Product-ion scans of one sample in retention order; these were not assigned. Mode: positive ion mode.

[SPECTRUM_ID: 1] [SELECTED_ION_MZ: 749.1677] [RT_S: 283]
|peak_mz|INTENSITY|
|-----|-----|
|206.039|14|
|206.053|14|
|222.014|57|
|237.982|14|
|550.126|14|
|566.074|14|
|566.107|75|
|566.137|71|
|749.167|100|

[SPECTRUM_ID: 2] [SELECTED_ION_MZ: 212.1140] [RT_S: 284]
|peak_mz|INTENSITY|
|-----|-----|
|97.054|25|
|136.064|100|
|137.078|25|
|176.085|25|

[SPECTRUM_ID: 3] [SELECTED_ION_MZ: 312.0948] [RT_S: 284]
|peak_mz|INTENSITY|
|-----|-----|
|112.894|50|
|150.082|100|

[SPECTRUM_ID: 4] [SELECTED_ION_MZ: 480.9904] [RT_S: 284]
|peak_mz|INTENSITY|
|-----|-----|
|222.013|100|
|224.024|14|
|237.960|14|
|237.979|55|
|239.980|28|
|399.032|14|

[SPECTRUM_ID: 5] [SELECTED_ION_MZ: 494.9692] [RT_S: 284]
|peak_mz|INTENSITY|
|-----|-----|
|222.005|23|
|222.032|12|
|237.986|100|
|346.119|12|

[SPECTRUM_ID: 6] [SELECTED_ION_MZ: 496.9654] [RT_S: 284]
|peak_mz|INTENSITY|
|-----|-----|
|40.960|20|
|222.009|20|
|222.026|60|
|224.011|20|
|237.986|100|
|239.982|60|
|399.040|20|
|399.057|20|

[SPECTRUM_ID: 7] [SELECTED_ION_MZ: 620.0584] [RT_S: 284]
|peak_mz|INTENSITY|
|-----|-----|
|222.018|39|
|237.986|100|
|301.097|5|
|389.087|5|
|421.002|11|
|421.034|34|
|437.012|5|

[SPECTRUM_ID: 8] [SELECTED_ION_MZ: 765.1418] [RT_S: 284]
|peak_mz|INTENSITY|
|-----|-----|
|222.003|15|
|237.979|15|
|566.090|44|
|566.127|83|
|566.498|15|
|582.086|93|
|582.120|73|
|603.958|15|
|765.135|100|

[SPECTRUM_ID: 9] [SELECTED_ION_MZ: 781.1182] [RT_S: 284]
|peak_mz|INTENSITY|
|-----|-----|
|222.020|20|
|237.977|40|
|238.005|20|
|582.096|100|
|582.140|20|
|598.009|20|
|598.054|40|
|598.088|60|
|620.011|40|
|781.112|100|

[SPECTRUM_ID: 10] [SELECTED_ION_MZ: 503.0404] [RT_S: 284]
|peak_mz|INTENSITY|
|-----|-----|
|222.013|57|
|237.988|100|
|238.010|23|
|405.061|11|
|429.006|11|

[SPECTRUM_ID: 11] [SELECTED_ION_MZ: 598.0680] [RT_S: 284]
|peak_mz|INTENSITY|
|-----|-----|
|222.001|14|
|237.982|68|
|259.967|14|
|399.021|14|
|399.049|100|
|399.063|27|
|503.899|14|

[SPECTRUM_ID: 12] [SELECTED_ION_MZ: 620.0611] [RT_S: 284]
|peak_mz|INTENSITY|
|-----|-----|
|222.011|27|
|237.988|100|
|421.048|27|
|437.009|4|

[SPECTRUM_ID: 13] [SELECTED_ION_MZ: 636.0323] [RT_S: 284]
|peak_mz|INTENSITY|
|-----|-----|
|237.249|3|
|237.988|100|
|437.004|16|

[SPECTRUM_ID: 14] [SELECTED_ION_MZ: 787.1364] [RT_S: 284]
|peak_mz|INTENSITY|
|-----|-----|
|222.013|96|
|222.022|17|
|237.984|35|
|238.008|17|
|238.995|17|
|239.967|17|
|239.989|17|
|405.030|17|
|405.053|35|
|405.064|35|
|405.084|52|
|421.022|17|
|421.057|17|
|587.983|17|
|588.051|35|
|588.095|100|
|588.116|86|
|598.054|17|
|600.024|17|
|604.007|17|
|604.062|17|
|604.086|69|
|787.128|17|

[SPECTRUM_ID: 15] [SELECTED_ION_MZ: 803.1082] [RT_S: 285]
|peak_mz|INTENSITY|
|-----|-----|
|237.990|43|
|239.976|7|
|405.070|28|
|421.017|14|
|421.045|21|
|437.015|14|
|604.100|100|
|620.043|21|
|620.064|28|

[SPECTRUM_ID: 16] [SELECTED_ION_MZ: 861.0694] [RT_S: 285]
|peak_mz|INTENSITY|
|-----|-----|
|222.001|50|
|237.977|100|
|237.999|50|
|239.978|50|
|421.011|50|
|437.001|50|
|604.052|100|
|604.100|100|
|604.114|100|
|620.046|50|
|662.038|50|
|662.059|50|
|763.069|50|

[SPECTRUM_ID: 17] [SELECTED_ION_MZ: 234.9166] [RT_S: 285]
|peak_mz|INTENSITY|
|-----|-----|
|136.936|100|

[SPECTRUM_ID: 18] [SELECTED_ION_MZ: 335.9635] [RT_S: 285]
|peak_mz|INTENSITY|
|-----|-----|
|94.928|5|
|108.935|5|
|138.933|5|
|219.973|5|
|237.984|100|

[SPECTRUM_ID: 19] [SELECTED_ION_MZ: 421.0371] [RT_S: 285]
|peak_mz|INTENSITY|
|-----|-----|
|178.869|6|
|205.964|6|
|222.014|62|
|237.986|100|
|238.984|6|
|240.983|6|

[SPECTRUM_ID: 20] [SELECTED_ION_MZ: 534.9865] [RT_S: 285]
|peak_mz|INTENSITY|
|-----|-----|
|237.988|100|

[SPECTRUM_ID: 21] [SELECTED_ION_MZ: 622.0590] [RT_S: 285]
|peak_mz|INTENSITY|
|-----|-----|
|176.867|14|
|176.888|9|
|178.869|9|
|178.884|9|
|222.014|36|
|224.011|14|
|224.026|5|
|225.965|9|
|226.982|9|
|237.993|86|
|238.991|14|
|239.010|5|
|239.991|100|
|243.996|5|
|335.955|5|
|419.890|5|
|421.008|5|
|421.031|14|
|421.045|5|
|422.997|5|
|423.017|14|
|425.985|5|
|436.983|5|
|437.033|5|
|439.024|9|

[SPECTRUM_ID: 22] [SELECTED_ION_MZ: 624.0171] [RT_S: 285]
|peak_mz|INTENSITY|
|-----|-----|
|225.976|9|
|237.988|100|
|424.996|5|
|437.024|5|

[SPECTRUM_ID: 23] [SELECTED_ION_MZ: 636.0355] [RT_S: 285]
|peak_mz|INTENSITY|
|-----|-----|
|237.990|100|
|437.021|12|

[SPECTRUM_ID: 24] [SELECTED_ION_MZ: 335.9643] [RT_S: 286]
|peak_mz|INTENSITY|
|-----|-----|
|40.964|5|
|94.935|13|
|136.939|10|
|137.949|10|
|138.945|13|
|139.922|5|
|139.944|5|
|205.968|10|
|237.992|100|

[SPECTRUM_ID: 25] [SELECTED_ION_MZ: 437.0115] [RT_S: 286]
|peak_mz|INTENSITY|
|-----|-----|
|237.988|100|
|238.997|9|
|239.984|4|
|240.985|5|

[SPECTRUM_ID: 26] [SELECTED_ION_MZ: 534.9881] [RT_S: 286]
|peak_mz|INTENSITY|
|-----|-----|
|237.986|100|

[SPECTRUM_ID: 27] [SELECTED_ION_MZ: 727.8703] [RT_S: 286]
|peak_mz|INTENSITY|
|-----|-----|
|136.941|3|
|234.918|12|
|237.984|92|
|332.897|12|
|335.962|98|
|433.939|100|
|531.901|3|
|531.917|5|

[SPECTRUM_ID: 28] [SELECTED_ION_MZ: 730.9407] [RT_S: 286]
|peak_mz|INTENSITY|
|-----|-----|
|237.988|100|
|238.993|7|
|239.987|7|
|240.991|4|
|334.876|4|
|335.883|4|
|335.965|33|
|336.963|8|
|336.986|6|
|337.949|4|
|338.952|6|
|338.978|7|
|433.948|11|
|434.932|7|
|434.950|4|
|435.929|7|
|435.947|7|
|436.942|8|
|437.001|79|
|474.880|4|
|535.000|20|

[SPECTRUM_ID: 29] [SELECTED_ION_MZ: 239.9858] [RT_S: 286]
|peak_mz|INTENSITY|
|-----|-----|
|40.836|4|
|40.961|100|
|98.961|4|

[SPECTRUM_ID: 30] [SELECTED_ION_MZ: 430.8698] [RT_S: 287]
|peak_mz|INTENSITY|
|-----|-----|
|136.939|100|
|234.915|4|

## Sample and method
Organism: Homo sapiens
MS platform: ABI Sciex 6600 TripleTOF
Strain: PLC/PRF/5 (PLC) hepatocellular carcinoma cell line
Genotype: circLARP2 knockout
Material: Cultured cells
Sample: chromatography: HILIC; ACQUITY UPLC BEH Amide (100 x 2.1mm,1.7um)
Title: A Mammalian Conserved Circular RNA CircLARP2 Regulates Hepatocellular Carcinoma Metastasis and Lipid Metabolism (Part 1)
